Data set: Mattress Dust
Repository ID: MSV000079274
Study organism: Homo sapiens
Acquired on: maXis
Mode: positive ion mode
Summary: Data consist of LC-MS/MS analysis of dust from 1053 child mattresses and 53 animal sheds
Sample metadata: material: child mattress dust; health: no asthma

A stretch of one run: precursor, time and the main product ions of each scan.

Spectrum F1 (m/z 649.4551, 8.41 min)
{447.2555,1|647.4333,24|649.4510,100}

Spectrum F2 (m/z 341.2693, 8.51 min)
{106.0862,16|233.0690,1|251.0831,1|277.1015,1|282.2679,1|283.2624,18|326.3038,7|341.2655,100}

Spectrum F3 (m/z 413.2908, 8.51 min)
{213.1091,17|214.1128,3|331.2086,3|363.2891,2|413.2865,100}

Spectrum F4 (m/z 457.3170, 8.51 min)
{132.1057,5|257.1354,26|457.3140,100}

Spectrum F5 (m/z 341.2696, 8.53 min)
{106.0859,24|109.1002,1|207.0527,1|283.2624,26|284.2634,1|326.3043,10|341.2668,100}

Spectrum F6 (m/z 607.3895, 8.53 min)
{166.0885,5|255.2272,8|305.2471,5|377.2105,4|604.4130,23|605.4208,95|607.3855,100}

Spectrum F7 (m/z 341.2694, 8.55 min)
{106.0862,47|282.2843,4|283.2638,47|326.3044,7|341.2658,100}

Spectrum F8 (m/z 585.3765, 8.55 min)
{133.0882,4|144.0753,5|177.1148,3|210.1192,3|289.1653,6|333.1915,3|375.1922,3|582.8649,6|585.3726,100}

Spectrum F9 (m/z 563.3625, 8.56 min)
{133.0841,3|144.0777,4|166.0909,2|177.1123,3|188.1039,1|289.1593,1|333.1911,3|360.2104,1|377.2143,2|560.3600,3|560.8553,2|561.3961,27|563.3602,100}

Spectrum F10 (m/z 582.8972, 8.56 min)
{166.0920,79|177.1093,82|227.2052,67|580.3152,80|580.3580,82|580.8365,100}

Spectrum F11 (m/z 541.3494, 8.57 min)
{102.0661,3|133.0860,3|144.0754,3|166.0902,3|177.1106,2|289.1569,3|333.1892,3|340.3219,3|377.2203,2|421.2437,2|538.3349,2|538.8396,3|539.3318,2|541.3457,100}

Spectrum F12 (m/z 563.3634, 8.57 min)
{133.0859,2|144.0763,4|177.1124,4|255.2325,5|289.1622,2|333.1855,2|427.2144,4|560.3493,4|560.3870,4|560.8451,3|561.3984,33|563.3581,100}

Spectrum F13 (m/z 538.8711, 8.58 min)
{117.0896,32|133.0851,100|144.0735,33|166.0878,86|177.1114,60|188.1032,28|265.1671,30|283.2634,41|289.1596,42|333.1908,42|340.3210,52|377.2155,34|536.3239,28|536.4792,32}

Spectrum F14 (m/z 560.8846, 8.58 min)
{131.0751,9|133.0854,23|144.0762,13|177.1105,8|255.2299,13|333.1841,11|359.2042,15|360.1991,10|427.2070,10|526.3312,9|558.0262,9|558.3588,27|558.6892,8|559.3824,100}

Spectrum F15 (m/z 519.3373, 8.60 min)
{133.0860,3|144.0746,2|162.9890,1|166.0911,2|177.1118,4|289.1612,2|333.1857,2|419.2180,1|516.3226,5|516.8248,6|517.3721,17|517.4657,1|517.8243,2|519.3322,100}

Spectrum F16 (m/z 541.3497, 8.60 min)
{133.0871,6|144.0776,3|173.1552,2|177.1112,3|221.1317,2|255.2327,3|256.2327,3|283.2566,2|333.1892,4|340.3206,5|538.3418,2|538.8363,2|539.3389,2|541.3459,100}

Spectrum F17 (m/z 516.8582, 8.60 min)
{133.0863,77|144.0770,72|166.0901,39|177.1107,78|188.1020,47|251.0837,23|289.1640,37|333.1861,56|349.1845,33|377.2174,62|479.2543,25|494.8173,23|514.3475,42|515.3542,100}

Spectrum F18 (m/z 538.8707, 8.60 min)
{133.0846,96|144.0755,97|255.2324,59|340.3218,65|375.1985,62|536.3224,100}

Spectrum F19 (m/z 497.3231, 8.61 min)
{133.0859,2|144.0755,3|166.0918,2|177.1119,2|188.1031,2|233.0693,2|333.1888,2|377.2136,2|413.2891,1|472.2943,1|494.3120,4|494.8132,3|495.3177,1|497.3192,100}

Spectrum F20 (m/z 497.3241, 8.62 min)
{133.0848,2|144.0749,1|166.0882,1|177.1126,2|289.1617,1|333.1855,2|377.2155,2|413.2881,1|421.2346,1|463.2496,1|494.3105,3|494.8129,6|495.3132,2|497.3199,100}

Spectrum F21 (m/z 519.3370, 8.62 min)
{133.0857,3|144.0762,2|162.9907,2|177.1107,3|221.1400,2|255.2341,3|256.2311,3|377.2162,4|516.3209,3|516.8288,2|517.3730,17|519.3335,100}

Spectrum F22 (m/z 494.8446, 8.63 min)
{133.0861,100|144.0755,67|177.1144,57|233.0696,33|277.0960,25|289.1643,25|297.3364,28|333.1921,61|375.2009,30|377.2113,62|429.2769,23|437.2346,21|472.2925,37|481.2573,21}

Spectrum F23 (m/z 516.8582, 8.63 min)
{133.0844,18|144.0771,22|177.1117,17|255.2333,20|311.2992,21|315.1783,14|331.1691,14|333.1892,18|515.3540,100}

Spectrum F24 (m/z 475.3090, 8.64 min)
{144.0768,2|166.0892,2|177.1110,3|221.1362,1|289.1656,1|333.1882,2|334.1952,1|377.2098,3|399.2627,1|472.2969,5|472.8003,4|473.3429,13|473.7964,2|475.3064,100}

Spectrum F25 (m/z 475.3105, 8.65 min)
{133.0840,3|144.0776,2|166.0895,2|177.1101,3|233.0729,1|289.1628,1|333.1886,3|337.1636,1|377.2130,3|472.2996,4|472.7964,7|473.2990,3|473.3448,11|475.3054,100}

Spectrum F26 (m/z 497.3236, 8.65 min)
{133.0849,9|144.0752,3|166.0906,3|177.1122,4|233.0699,2|255.2321,14|256.2347,4|333.1894,4|377.2177,3|494.3056,5|494.8111,6|495.3015,3|497.3185,100}

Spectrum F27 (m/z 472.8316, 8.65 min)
{133.0859,73|144.0751,41|166.0913,37|177.1109,100|233.0708,61|251.0771,33|289.1609,43|333.1901,80|334.1930,34|366.3723,37|377.2138,73|385.2560,31|450.2930,62|471.3234,30}

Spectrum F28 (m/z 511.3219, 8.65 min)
{196.0849,3|218.0932,2|255.2310,42|256.2317,8|289.1639,2|333.1935,3|377.2164,4|475.8055,4|476.3095,2|508.3010,2|508.8081,2|509.3223,4|511.3168,100}

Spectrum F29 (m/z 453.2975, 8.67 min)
{133.0868,3|144.0764,5|162.0286,3|177.1133,4|189.0408,4|255.2262,2|277.1012,3|289.1599,2|333.1865,4|450.2832,6|450.7865,11|451.2913,4|451.7893,2|453.2936,100}

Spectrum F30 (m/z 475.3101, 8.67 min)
{133.0858,4|144.0755,4|177.1083,3|255.2320,26|256.2337,5|333.1831,4|377.2140,4|472.2999,7|472.7997,12|473.3426,22|475.3055,100}

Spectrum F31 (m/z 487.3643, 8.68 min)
{174.0719,1|196.0866,1|233.0685,1|240.1101,1|255.2317,9|256.2367,1|277.0949,1|296.3318,2|297.3303,1|381.2000,1|453.2932,1|453.7899,1|464.2968,1|487.3615,100}

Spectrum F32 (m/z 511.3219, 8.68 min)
{133.0853,5|152.0602,6|227.1984,8|255.2301,25|256.2342,7|475.2959,8|475.8073,7|511.3171,100}

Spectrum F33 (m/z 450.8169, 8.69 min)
{133.0865,100|163.0257,47|189.0428,45|207.0558,39|218.0969,37|233.0675,44|277.0902,65|287.1517,35|289.1634,39|321.1215,46|333.1894,55|377.2144,48|393.2092,34|428.2650,45}

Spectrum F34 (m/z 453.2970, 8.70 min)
{255.2317,21|256.2319,8|321.1249,6|450.2856,8|450.7894,14|451.2974,4|451.7794,4|453.2939,100}

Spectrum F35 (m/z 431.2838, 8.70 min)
{121.0642,3|133.0858,3|233.0702,3|251.0775,3|277.0893,3|311.2945,100|312.2970,23|313.2996,4|406.2552,3|428.2708,8|428.7753,11|429.3157,6|431.2802,64}

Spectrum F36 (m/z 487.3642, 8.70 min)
{196.0827,1|233.0724,1|240.1121,1|255.2304,5|256.2359,1|277.0979,1|296.3291,1|487.3625,100}

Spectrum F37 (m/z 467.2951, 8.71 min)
{161.0612,5|174.0737,3|196.0868,7|207.0524,4|218.1025,3|233.0689,4|255.2314,36|256.2357,9|277.0985,4|464.2878,9|464.7846,7|465.2819,4|465.7859,4|467.2916,100}

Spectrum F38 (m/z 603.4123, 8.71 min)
{393.2033,5|599.8889,6|600.3900,6|601.3892,13|603.4102,100}

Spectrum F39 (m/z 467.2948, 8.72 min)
{174.0750,5|196.0836,6|233.0680,11|253.1831,7|255.2319,21|271.1951,7|341.2379,6|359.2480,9|464.2845,11|465.2188,8|467.2931,100}

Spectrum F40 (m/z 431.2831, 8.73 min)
{145.0173,3|233.0692,3|255.2339,9|311.2956,100|312.2985,30|313.2978,5|428.2807,4|428.7803,7|429.3216,10|431.2801,36}

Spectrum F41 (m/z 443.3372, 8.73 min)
{161.0637,1|163.0253,1|174.0707,2|196.0863,3|207.0540,1|218.0979,2|219.0982,1|233.0695,1|240.1133,2|251.0813,1|255.2326,5|277.0936,1|337.1704,1|443.3369,100}

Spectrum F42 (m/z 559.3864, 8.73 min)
{359.2061,15|360.2113,3|557.3633,4|559.3850,100}

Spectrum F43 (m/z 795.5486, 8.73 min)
{465.2233,3|793.5289,2|795.5467,100}

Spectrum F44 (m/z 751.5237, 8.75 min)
{133.0861,1|749.5094,2|751.5195,100}

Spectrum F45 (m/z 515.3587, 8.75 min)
{227.2017,4|228.2021,2|273.1325,1|287.1461,2|315.1786,19|316.1817,3|317.1685,1|513.3365,2|515.3561,100}

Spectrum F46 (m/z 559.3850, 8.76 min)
{359.2053,17|556.8759,4|557.3680,6|559.3813,100}

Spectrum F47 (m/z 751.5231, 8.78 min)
{133.0858,2|748.4614,1|749.4941,2|751.5160,100}

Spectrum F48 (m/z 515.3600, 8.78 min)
{177.1096,1|315.1768,17|316.1824,2|515.3555,100}

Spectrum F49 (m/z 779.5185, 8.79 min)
{255.2318,1|256.2343,2|551.3024,1|779.5129,100}

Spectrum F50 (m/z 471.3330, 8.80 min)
{133.0856,1|146.0798,2|227.2032,1|271.1517,22|272.1543,1|471.3300,100}

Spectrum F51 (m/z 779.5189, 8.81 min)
{255.2292,2|708.4942,2|779.5134,100}

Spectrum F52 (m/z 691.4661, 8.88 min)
{256.2380,1|691.4626,100}

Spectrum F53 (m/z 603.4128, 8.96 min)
{255.2319,1|256.2354,1|257.2344,1|375.2032,2|570.3777,1|601.3865,1|603.4086,100}

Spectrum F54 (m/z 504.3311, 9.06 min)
{177.1121,6|501.3207,12|501.3756,45|502.3801,29|504.3245,100}

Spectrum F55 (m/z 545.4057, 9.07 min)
{543.3113,2|545.4016,100}

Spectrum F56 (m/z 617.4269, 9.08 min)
{389.2120,9|613.8893,3|614.3882,3|617.4212,100}

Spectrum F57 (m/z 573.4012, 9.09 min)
{133.0853,3|345.1862,7|373.2169,13|573.3964,100}

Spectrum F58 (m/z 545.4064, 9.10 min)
{133.0879,1|354.3362,2|545.4020,100}

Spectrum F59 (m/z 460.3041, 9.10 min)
{311.2930,24|354.3336,9|457.2876,9|457.3512,15|457.8011,10|458.2974,11|458.3544,10|460.3011,100}

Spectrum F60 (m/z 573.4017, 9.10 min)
{345.1857,4|373.2206,7|374.2353,3|569.8890,2|570.3665,2|570.8709,4|571.3706,3|573.3974,100}
